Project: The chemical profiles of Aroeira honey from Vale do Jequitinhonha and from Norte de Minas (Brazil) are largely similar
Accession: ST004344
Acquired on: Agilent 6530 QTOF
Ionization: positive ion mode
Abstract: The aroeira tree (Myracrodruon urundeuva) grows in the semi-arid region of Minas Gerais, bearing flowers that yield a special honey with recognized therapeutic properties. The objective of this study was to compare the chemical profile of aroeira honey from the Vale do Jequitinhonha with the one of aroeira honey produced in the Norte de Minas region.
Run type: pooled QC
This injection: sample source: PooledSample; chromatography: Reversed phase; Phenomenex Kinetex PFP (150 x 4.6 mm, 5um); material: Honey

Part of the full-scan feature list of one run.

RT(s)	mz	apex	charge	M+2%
666	308.088	1.2e3	-	-
666	281.064	1.5e3	-	-
666	311.140	1.4e3	-	-
667	327.142	2.0e3	-	-
667	109.028	1.9e3	-	-
667	407.129	1.7e3	-	-
667	163.114	1.4e3	-	-
667	348.126	1.8e3	-	-
667	122.128	1.6e3	-	-
667	201.079	1.5e3	-	-
667	158.059	1.3e3	-	-
668	285.130	2.7e3	-	-
668	247.085	2.5e3	-	-
668	149.060	1.7e3	-	-
668	261.046	1.1e3	-	-
668	229.141	1.1e3	-	-
668	120.045	1.4e3	-	-
668	110.069	1.3e3	-	-
668	271.151	1.1e3	-	-
669	344.148	3.0e3	-	-
669	401.177	1.8e3	-	-
669	287.147	1.8e3	-	-
669	148.038	1.4e3	-	-
669	348.161	1.3e3	-	-
669	278.134	1.1e3	-	-
669	444.242	2.7e3	1	-
669	186.118	1.7e3	-	-
669	213.042	1.2e3	-	-
670	335.100	3.2e3	-	-
670	362.217	3.0e3	-	-
670	657.368	2.5e3	1	-
670	137.095	2.3e3	-	-
670	340.180	2.3e3	2	-
670	162.055	1.7e3	-	-
670	127.037	1.4e3	-	-
670	114.066	1.4e3	-	-
670	182.190	1.3e3	-	-
670	335.142	1.1e3	-	-
670	111.042	1.1e3	-	-
670	295.159	1.1e3	-	-
670	305.159	1.1e3	-	-
670	151.111	2.9e3	-	-
670	133.100	2.7e3	-	-
670	394.193	2.7e3	-	-
670	340.177	2.6e3	2	-
670	267.111	1.7e3	-	-
670	420.199	1.6e3	-	-
670	120.953	1.4e3	-	-
670	114.089	1.3e3	-	-
670	415.130	1.3e3	-	-
671	123.116	2.3e3	-	-
671	415.125	1.6e3	-	-
671	348.087	1.4e3	-	-
671	371.130	1.4e3	-	-
671	317.115	1.3e3	-	-
671	372.167	1.3e3	-	-
671	517.225	1.2e3	-	-
671	459.162	2.1e3	-	-
671	331.175	1.4e3	-	-
671	548.325	1.2e3	-	-
671	116.976	1.2e3	-	-
671	341.150	1.1e3	-	-
671	352.097	1.1e3	-	-
671	162.112	1.1e3	-	-
672	483.176	2.8e3	1	-
672	248.091	2.4e3	-	-
672	311.143	1.7e3	-	-
672	445.174	1.3e3	-	-
672	335.136	1.1e3	-	-
672	160.990	3.6e3	-	-
672	312.121	1.7e3	-	-
672	409.159	1.6e3	-	-
672	153.090	1.6e3	-	-
673	459.222	3.2e3	1	-
673	102.127	2.9e3	-	-
673	251.089	2.1e3	-	-
673	350.100	1.7e3	-	-
673	363.114	1.5e3	-	-
673	201.123	1.1e3	-	-
673	209.153	3.2e3	-	-
673	313.169	1.3e3	-	-
673	369.061	1.1e3	-	-
673	382.143	1.1e3	-	-
673	137.964	1.1e3	-	-
674	299.138	3.1e3	-	-
674	265.138	1.1e3	-	-
674	139.075	1.6e3	-	-
674	261.041	1.2e3	-	-
674	221.011	1.2e3	-	-
675	371.166	3.4e3	-	-
675	109.072	2.3e3	-	-
675	217.104	1.5e3	-	-
675	213.138	1.1e3	-	-
675	135.043	2.4e3	-	-
675	139.111	2.0e3	-	-
675	245.078	2.0e3	-	-
675	132.101	1.6e3	-	-
675	341.265	1.1e3	-	-
676	247.130	3.2e3	-	-
676	309.122	1.3e3	-	-
676	350.105	1.3e3	-	-
676	231.144	1.1e3	-	-
677	144.044	3.5e3	-	-
677	118.065	2.7e3	-	-
677	151.075	1.2e3	-	-
677	243.940	1.1e3	-	-
677	109.076	2.4e3	-	-
677	253.104	2.1e3	-	-
677	211.063	1.5e3	-	-
677	167.107	1.3e3	-	-
677	281.042	1.3e3	-	-
678	349.184	1.3e3	-	-
678	149.114	1.2e3	-	-
678	133.049	1.1e3	-	-
678	109.100	3.2e3	-	-
678	317.121	1.6e3	-	-
678	341.269	1.6e3	-	-
678	121.096	1.4e3	-	-
678	215.127	1.4e3	-	-
678	239.124	1.4e3	-	-
678	391.174	1.3e3	-	-
678	373.181	1.3e3	-	-
678	229.140	1.1e3	-	-
679	254.078	2.2e3	-	-
679	273.099	1.2e3	-	-
679	446.170	1.9e3	-	-
679	211.130	1.7e3	-	-
679	265.024	1.6e3	-	-
679	227.128	1.4e3	-	-
679	114.091	1.2e3	-	-
679	299.107	1.1e3	-	-
680	371.148	2.9e3	-	-
680	153.133	1.8e3	-	-
680	307.116	1.8e3	-	-
680	195.064	1.5e3	-	-
680	343.144	1.4e3	-	-
680	217.045	1.3e3	-	-
680	401.207	4.0e3	1	-
680	267.114	2.3e3	-	-
680	308.090	1.5e3	-	-
680	300.086	1.4e3	-	-
680	417.142	1.4e3	-	-
680	349.178	1.1e3	-	-
681	315.157	2.0e3	-	-
681	153.128	1.5e3	-	-
681	271.150	1.3e3	-	-
682	241.944	2.1e3	-	-
682	382.150	1.5e3	-	-
682	362.693	1.4e3	-	-
682	371.231	1.2e3	-	-
682	198.126	1.7e3	-	-
683	329.170	3.4e3	-	-
683	301.193	1.9e3	-	-
683	150.111	1.7e3	-	-
683	325.271	1.3e3	-	-
683	191.145	1.3e3	-	-
683	213.041	1.2e3	-	-
683	367.143	2.3e3	-	-
683	239.089	1.8e3	-	-
683	363.113	1.6e3	-	-
683	313.175	1.5e3	-	-
683	123.115	1.5e3	-	-
683	369.149	1.3e3	-	-
684	409.161	3.4e3	1	-
684	597.308	3.3e3	1	-
684	264.053	3.3e3	-	-
684	414.269	2.8e3	-	-
684	151.110	2.4e3	-	-
684	309.119	1.8e3	-	-
684	305.154	1.6e3	-	-
684	369.063	1.6e3	-	-
684	324.975	1.5e3	-	-
684	223.062	1.4e3	-	-
684	240.992	1.3e3	-	-
684	209.151	1.3e3	-	-
684	263.057	1.1e3	-	-
684	248.076	3.8e3	-	-
684	177.992	2.7e3	-	-
684	255.118	2.7e3	-	-
684	163.005	2.5e3	-	-
684	575.087	2.4e3	-	-
684	178.997	2.3e3	-	-
684	389.119	2.3e3	1	-
684	220.025	2.0e3	-	-
684	287.017	1.7e3	-	-
684	287.150	1.6e3	-	-
684	194.995	1.5e3	-	-
684	455.033	1.5e3	-	-
684	521.164	1.5e3	-	-
684	247.085	1.5e3	-	-
684	262.974	1.5e3	-	-
684	271.113	1.4e3	-	-
684	441.297	1.4e3	-	-
684	227.056	1.3e3	-	-
684	369.104	1.3e3	-	-
684	321.126	1.1e3	-	-
684	233.071	1.1e3	-	-
684	133.063	1.1e3	-	-
684	368.066	1.1e3	-	-
684	161.026	1.1e3	-	-
